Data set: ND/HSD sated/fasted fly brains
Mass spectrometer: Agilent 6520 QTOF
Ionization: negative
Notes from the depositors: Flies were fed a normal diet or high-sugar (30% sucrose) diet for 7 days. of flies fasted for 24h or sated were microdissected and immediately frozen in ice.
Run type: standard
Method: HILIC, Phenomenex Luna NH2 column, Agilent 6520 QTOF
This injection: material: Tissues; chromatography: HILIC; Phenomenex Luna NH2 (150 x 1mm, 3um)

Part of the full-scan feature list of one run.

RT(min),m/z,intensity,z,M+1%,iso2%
18.52,806.988,2.5e3,-,-,-
18.55,306.077,3.0e3,1,21,-
18.60,287.911,1.7e3,-,-,-
18.69,594.776,1.8e3,-,-,-
18.74,534.809,6.2e3,1,46,35
18.74,518.849,2.7e3,-,-,-
18.74,577.819,1.3e3,-,-,-
18.75,248.973,7.8e3,-,-,-
18.75,475.842,4.4e3,-,-,-
18.75,414.873,3.4e3,-,-,-
18.75,338.897,2.2e3,-,-,-
18.77,329.030,2.4e4,1,11,4
18.77,395.869,3.6e3,-,-,-
18.77,398.863,3.5e3,-,-,-
18.77,352.858,3.2e3,-,-,-
18.77,351.012,2.6e3,-,-,-
18.77,164.012,2.3e3,-,-,-
18.77,194.937,1.4e3,-,-,-
18.79,291.084,6.5e4,1,13,3
18.79,313.052,2.2e3,1,26,-
18.79,579.816,1.5e3,-,-,-
18.79,656.794,1.4e3,1,62,40
18.80,412.824,3.6e3,1,30,-
18.82,552.818,2.1e3,1,52,-
18.84,336.899,1.3e4,-,-,-
18.84,474.842,1.3e4,-,-,-
18.84,456.832,4.6e3,-,-,-
18.84,578.816,2.8e3,-,-,-
18.84,293.891,1.9e3,-,-,-
18.84,440.872,1.8e3,-,-,-
18.84,315.043,1.7e3,-,-,-
18.84,294.890,1.7e3,-,-,-
18.84,458.830,1.6e3,-,-,-
18.85,396.865,1.4e4,1,31,-
18.85,476.840,3.6e3,1,27,16
18.85,370.868,3.2e3,-,-,-
18.85,430.834,1.7e3,-,-,-
18.85,500.839,1.6e3,-,-,-
18.85,638.782,1.5e3,-,-,-
18.87,344.006,1.3e4,1,13,-
18.87,473.846,3.1e3,-,-,-
18.87,533.812,1.6e3,-,-,-
18.89,156.946,1.9e3,-,-,-
18.89,194.933,1.8e3,-,-,-
18.89,116.964,1.8e3,-,-,-
18.90,292.891,7.8e3,-,-,-
18.90,335.902,3.5e3,-,-,-
18.92,457.832,2.0e3,-,-,-
19.00,396.962,1.6e3,-,-,-
19.04,440.887,1.4e3,-,-,-
19.05,119.036,1.0e4,-,-,-
19.05,71.027,2.1e3,-,-,-
19.07,155.963,2.1e3,-,-,-
19.10,198.969,1.5e3,-,-,-
19.12,314.981,6.3e3,-,-,-
19.12,240.019,2.5e3,-,-,-
19.12,317.996,1.6e3,-,-,-
19.12,238.006,1.4e3,-,-,-
19.14,318.994,5.7e3,-,-,-
19.14,136.949,3.8e3,-,-,-
19.14,313.984,1.6e3,-,-,-
19.15,459.043,2.4e3,-,-,-
19.15,482.929,2.2e3,-,-,-
19.15,392.957,2.2e3,-,-,-
19.15,386.950,2.1e3,-,-,-
19.15,480.970,1.5e3,-,-,-
19.17,138.993,2.9e3,-,-,-
19.17,500.941,2.3e3,1,34,-
19.17,540.934,2.1e3,-,-,-
19.19,259.032,2.8e4,-,-,-
19.19,384.976,8.8e3,-,-,-
19.19,422.968,2.8e3,-,-,-
19.19,431.040,2.6e3,-,-,-
19.20,712.145,1.5e3,1,36,-
19.22,542.072,8.1e3,-,-,-
19.22,492.955,3.0e3,1,22,-
19.22,522.962,1.7e3,-,-,-
19.24,260.028,1.9e3,-,-,-
19.24,290.037,1.7e3,-,-,-
19.24,198.999,1.5e3,-,-,-
19.25,234.921,1.9e3,-,-,-
19.27,698.123,2.0e3,1,31,-
19.29,96.965,3.3e3,-,-,-
19.29,310.902,2.9e3,1,29,44
19.29,370.870,2.2e3,-,-,-
19.29,388.968,1.8e3,-,-,-
19.29,310.988,1.4e3,-,-,-
19.30,292.892,6.9e3,-,-,-
19.30,348.905,5.2e3,-,-,-
19.30,174.951,3.9e3,-,-,-
19.30,335.902,3.0e3,-,-,-
19.30,207.015,2.0e3,-,-,-
19.30,408.871,1.9e3,-,-,-
19.30,156.945,1.9e3,-,-,-
19.32,252.915,1.2e4,-,-,-
19.32,330.895,3.4e3,1,17,-
19.32,389.050,2.9e3,-,-,-
19.32,254.913,2.1e3,-,-,-
19.32,440.873,2.0e3,-,-,-
19.32,293.892,1.6e3,-,-,-
